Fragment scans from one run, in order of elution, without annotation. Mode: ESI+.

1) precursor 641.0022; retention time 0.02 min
High: 225.0370, 297.8651, 328.9997, 407.8262, 461.5033, 486.8938, 602.0347, 603.0253
Mid: 337.1030, 604.0095

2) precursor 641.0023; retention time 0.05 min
High: 248.9859, 268.8496, 300.9020, 311.9476, 384.8361, 435.0114, 582.0190, 602.0212, 602.2281
Mid: 411.3405, 455.9897, 486.8247, 553.3093

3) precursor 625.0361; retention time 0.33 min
High: 622.0287, 623.0317
Mid: 477.9890, 540.0060, 558.0157
Low: 393.9709, 475.9943, 541.0087

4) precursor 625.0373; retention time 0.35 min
High: 622.0284, 623.0314
Mid: 477.9901, 540.0061
Low: 393.9730, 475.9928, 541.0084, 558.0167

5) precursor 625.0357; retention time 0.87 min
High: 622.0290, 623.0325
Mid: 477.9885, 540.0056
Low: 393.9712, 475.9920, 558.0173

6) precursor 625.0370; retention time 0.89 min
High: 622.0284, 623.0318
Mid: 477.9903, 540.0061
Low: 393.9694, 455.9857, 475.9936, 541.0072, 558.0165

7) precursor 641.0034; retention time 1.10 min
High: 224.9832, 602.0203, 603.0222
Mid: 233.9144, 267.0581, 392.9110, 398.0186, 435.8458, 455.9895, 499.1465, 506.4889, 519.9936, 556.9475, 622.0302

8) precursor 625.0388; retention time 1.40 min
High: 622.0291, 623.0330
Mid: 477.9889, 540.0068, 558.0179
Low: 393.9705, 413.9767, 455.9873, 475.9908, 541.0088

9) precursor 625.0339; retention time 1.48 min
High: 622.0292, 623.0317
Mid: 477.9885, 540.0064
Low: 393.9702, 541.0089, 558.0173

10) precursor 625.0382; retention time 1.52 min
High: 622.0286, 623.0325
Mid: 477.9893, 540.0068
Low: 393.9688, 455.9860, 475.9936, 541.0103, 558.0154

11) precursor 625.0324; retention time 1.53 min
High: 622.0285, 623.0315
Mid: 477.9909, 540.0057
Low: 393.9701, 475.9940, 541.0106, 558.0181

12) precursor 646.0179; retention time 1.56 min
High: 644.0120
Mid: 405.8733, 472.7934, 499.0008, 528.8704, 554.8162, 603.0297, 646.0154
Low: 206.9375, 316.8735, 404.3739, 438.9449, 445.8972, 456.2166, 482.8379, 483.8273, 490.8618, 497.4028, 601.9930

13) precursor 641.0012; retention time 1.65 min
High: 519.0178, 602.0212
Mid: 284.8713, 298.8897, 300.0011, 372.9677, 374.8596, 432.2944, 458.9941, 486.3647, 506.9388, 541.9955, 582.0260, 637.9798

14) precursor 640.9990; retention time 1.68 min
High: 540.0011, 582.0272, 602.0218
Mid: 140.0705, 180.9222, 220.9961, 418.9415, 454.9491, 455.2393, 540.0366, 562.0004, 637.9866, 639.4133

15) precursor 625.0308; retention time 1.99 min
High: 622.0289, 623.0327
Mid: 477.9903, 540.0058
Low: 393.9696, 413.9763, 541.0107, 558.0169

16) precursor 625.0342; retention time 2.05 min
High: 622.0282, 623.0320
Mid: 477.9878, 540.0061
Low: 393.9708, 475.9914, 541.0105, 558.0177

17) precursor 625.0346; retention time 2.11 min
High: 622.0286, 623.0327
Mid: 540.0060, 558.0167
Low: 393.9706, 477.9898, 541.0096

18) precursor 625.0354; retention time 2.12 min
High: 622.0285, 623.0316
Mid: 477.9905, 540.0056
Low: 393.9709, 455.9866, 475.9942, 541.0077, 558.0204

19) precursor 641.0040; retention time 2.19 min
High: 602.0300
Mid: 225.0073, 263.9179, 275.8661, 283.9990, 361.9484, 373.9650, 374.0438, 484.8215, 489.9421, 492.9822, 524.1022, 603.0553, 622.0456

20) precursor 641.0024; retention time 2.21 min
High: 602.0255
Mid: 298.9414, 299.9782, 333.9334, 423.4477, 426.8531, 433.9893, 438.9309, 493.0677, 510.9827, 547.9927, 562.0093, 575.9810

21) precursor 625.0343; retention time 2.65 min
High: 622.0287, 623.0319
Mid: 477.9899, 540.0054
Low: 393.9696, 475.9967, 541.0097, 558.0167

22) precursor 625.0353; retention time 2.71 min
High: 622.0296, 623.0320
Mid: 393.9688, 477.9890, 540.0059
Low: 541.0106, 558.0153

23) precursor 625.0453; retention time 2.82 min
High: 622.0284, 623.0321
Mid: 477.9895, 540.0073
Low: 455.9901, 541.0084, 558.0172

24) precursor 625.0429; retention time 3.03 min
High: 622.0291, 623.0310
Mid: 477.9900, 540.0060
Low: 393.9714, 455.9873, 475.9931, 541.0106, 558.0167

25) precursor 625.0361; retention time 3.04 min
High: 622.0288, 623.0325
Mid: 477.9888, 540.0051
Low: 393.9728, 455.9873, 475.9914, 541.0053, 558.0175

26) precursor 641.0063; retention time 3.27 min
High: 602.0194
Mid: 312.8600, 317.9643, 365.0447, 403.8708, 435.9837, 496.5377, 504.0105, 507.0172, 519.9978, 540.0026, 544.0070, 549.8779, 562.0137, 587.2551, 603.0342, 617.9850

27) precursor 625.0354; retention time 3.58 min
High: 622.0284, 623.0306
Mid: 477.9902, 540.0063
Low: 393.9690, 455.9865, 475.9941, 541.0087, 558.0178

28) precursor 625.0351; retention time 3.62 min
High: 622.0285, 623.0320
Mid: 477.9895, 540.0077, 558.0180
Low: 393.9717, 541.0096

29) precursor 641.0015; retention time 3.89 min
High: 602.0259
Mid: 120.0859, 132.9865, 238.9203, 256.9177, 301.9620, 306.9952, 309.1659, 316.0287, 342.2227, 352.9394, 415.9756, 466.9489, 480.4393, 490.8932, 499.5007, 506.7604, 506.8547, 518.0006, 542.0061, 579.0454, 582.0210, 603.0146, 622.0235, 638.3436

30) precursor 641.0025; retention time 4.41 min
High: 602.0208
Mid: 197.1276, 206.9194, 208.9695, 224.9392, 246.0617, 269.9966, 299.9803, 310.1860, 314.2814, 367.9477, 410.8333, 446.8591, 451.4953, 492.8393, 508.9737, 534.1007, 566.0072, 617.9907, 623.0386

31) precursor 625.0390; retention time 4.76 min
High: 622.0292, 623.0319
Mid: 477.9888, 540.0058, 558.0181
Low: 393.9710, 455.9874, 475.9944, 541.0096

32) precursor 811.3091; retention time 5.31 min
High: 425.1374
Mid: 183.1479, 409.1667, 426.1389, 427.1283
Low: 81.0463, 181.0918, 184.0350, 215.0567, 217.0801, 230.1071, 258.1095, 267.9551, 278.0828, 302.1135, 349.1893, 357.1494, 382.1638, 418.7424, 423.2709, 423.9459, 429.1539, 443.2461, 460.6984, 497.0435, 514.2374, 515.2432, 524.2029, 544.2138, 549.3161, 580.0954, 610.5118, 627.0571, 672.0069, 702.1152, 732.7559

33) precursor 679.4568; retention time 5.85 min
High: 622.0291, 679.4657
Mid: 131.9870, 171.0873, 183.0253, 185.1217, 220.9337, 249.0191, 265.9773, 268.1106, 302.1044, 448.3003, 449.1353, 480.8602, 570.9705, 581.3745, 585.1262
Low: 435.8831, 461.0508, 577.8863, 607.9698

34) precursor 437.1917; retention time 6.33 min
High: 419.1764, 437.1862
Mid: 99.9874, 116.1053, 141.0688, 226.8708, 258.9016, 267.0047, 270.8461, 324.7549, 331.0586, 365.0701, 365.1410, 383.1631, 401.1578, 408.8265, 420.1764, 423.9912

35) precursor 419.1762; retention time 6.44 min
High: 365.1417, 383.1510, 401.1628, 419.1794
Mid: 135.0814, 141.0753, 147.0426, 149.0290, 190.0399, 207.0098, 217.0263, 219.0045, 249.8222, 280.9438, 284.8648, 291.0182, 295.1004, 323.1776, 327.0182, 346.3730, 358.7789, 361.8410, 366.1509, 403.1513, 404.2654, 404.7725, 405.1668, 417.2392

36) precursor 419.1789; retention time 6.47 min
High: 419.1750
Mid: 174.9821, 203.1099, 234.8575, 258.9590, 282.8919, 306.0420, 324.8085, 330.6945, 330.8007, 336.3918, 342.0596, 359.1343, 365.1454, 367.1447, 384.1601, 401.1686, 411.1751
Low: 150.9454, 222.8736, 288.0102, 311.9926, 341.9778, 403.2064

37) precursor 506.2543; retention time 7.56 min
High: 105.0706, 249.1133
Mid: 103.0558, 106.0729, 111.0436, 119.0466, 121.0665, 157.0157, 157.1001, 171.0786, 250.1180, 348.7133, 369.1719
Low: 112.0485, 115.9681, 154.9575, 156.8897, 191.0381, 194.0855, 197.9960, 210.0905, 225.1284, 264.8675, 278.9171, 284.8546, 295.0027, 357.2757, 360.7772, 378.1926, 379.8190, 405.7157, 431.6692, 457.7855, 484.7083

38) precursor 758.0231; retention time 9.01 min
High: 758.0174
Mid: 118.0883, 258.0124, 331.2127, 372.2413, 389.2592, 447.3005, 505.3316, 524.6676, 563.3622, 627.4116
Low: 97.0696, 117.0921, 146.9820, 154.9702, 174.0263, 175.1347, 184.0802, 218.0833, 239.9827, 245.8281, 305.1042, 313.2179, 359.2266, 394.7037, 436.2596, 516.6310, 516.7441, 529.0494, 561.1160, 564.3810, 565.3919, 578.9423, 621.4164, 701.4720, 756.5043

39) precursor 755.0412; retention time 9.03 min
High: 175.1282, 233.1810, 249.0708, 299.1798, 331.1689, 389.2518, 447.2858, 505.3364, 563.3777, 619.3939, 679.4709, 680.4588, 737.5067
Mid: 115.0731, 117.0897, 128.0794, 191.9152, 244.9228, 255.1684, 257.1198, 291.2249, 298.9671, 309.2206, 346.8080, 418.8955, 447.4883, 447.7373, 458.6839, 522.6602, 535.3948, 612.4169, 621.4241, 624.6194, 625.1019, 735.5224, 736.4890

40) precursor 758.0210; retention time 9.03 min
High: 758.0201
Mid: 99.0831, 115.0748, 133.9714, 140.0668, 178.0654, 233.1742, 244.1619, 282.8257, 291.2156, 309.0373, 313.1993, 331.2050, 359.2059, 412.7455, 414.7211, 417.1006, 420.8459, 445.2706, 447.3044, 448.7389, 449.3204, 454.9735, 533.5515, 563.3782, 648.8863, 677.4297, 679.4453, 680.4590, 737.4860, 738.5225

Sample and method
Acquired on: impact
Run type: blank
Method: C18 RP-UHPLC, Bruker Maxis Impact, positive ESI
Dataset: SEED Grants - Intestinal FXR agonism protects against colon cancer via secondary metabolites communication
